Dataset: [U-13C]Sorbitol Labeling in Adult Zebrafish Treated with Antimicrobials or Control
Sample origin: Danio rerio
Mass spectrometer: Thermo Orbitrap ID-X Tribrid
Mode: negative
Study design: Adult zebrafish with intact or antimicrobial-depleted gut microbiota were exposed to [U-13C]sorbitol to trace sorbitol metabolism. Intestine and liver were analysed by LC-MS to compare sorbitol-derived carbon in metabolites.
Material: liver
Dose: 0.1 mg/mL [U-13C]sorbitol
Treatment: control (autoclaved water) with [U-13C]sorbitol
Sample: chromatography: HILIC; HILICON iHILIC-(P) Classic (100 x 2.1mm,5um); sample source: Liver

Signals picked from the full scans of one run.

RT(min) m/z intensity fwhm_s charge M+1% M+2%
8.44 206.012 8.9e3 18 - - -
8.45 499.053 5.2e4 6 1 9 14
8.45 127.007 9.5e3 7 - - -
8.45 81.953 5.9e3 10 - - -
8.45 106.981 4.8e3 4 - - -
8.46 150.023 9.4e3 7 - - -
8.46 624.068 7.6e3 7 1 13 31
8.46 130.088 5.0e3 3 - - -
8.46 81.954 3.4e3 7 - - -
8.46 135.030 2.8e3 6 - - -
8.47 250.022 7.5e3 7 - - -
8.47 150.024 3.6e3 10 - - -
8.48 249.029 8.5e3 7 - - -
8.48 106.981 3.0e3 9 - - -
8.49 281.997 2.9e3 6 - - -
8.52 123.964 8.9e3 3 - - -
8.52 123.984 5.0e3 4 - - -
8.53 123.983 5.1e3 2 - - -
8.53 124.066 4.8e3 11 - - -
8.53 124.036 3.7e3 10 - - -
8.54 131.035 1.5e4 12 - - -
8.54 124.052 6.8e3 4 - - -
8.55 79.959 3.2e3 12 - - -
8.56 125.899 2.4e4 2 - - -
8.56 127.897 7.4e3 5 - - -
8.56 123.981 4.4e3 4 - - -
8.57 103.039 9.1e3 3 - - -
8.57 116.934 4.3e3 4 - - -
8.57 99.008 2.8e3 3 - - -
8.58 73.029 9.0e3 3 - - -
8.58 83.025 7.4e3 5 - - -
8.58 173.423 3.7e3 20 - - -
8.58 136.862 2.9e3 3 - - -
8.60 125.007 2.2e4 4 - - -
8.60 156.991 1.1e4 2 - - -
8.60 157.124 9.5e3 2 - - -
8.60 112.988 5.0e3 3 - - -
8.60 112.999 3.9e3 8 - - -
8.61 88.041 6.7e4 7 1 1 -
8.61 251.020 4.4e3 3 - - -
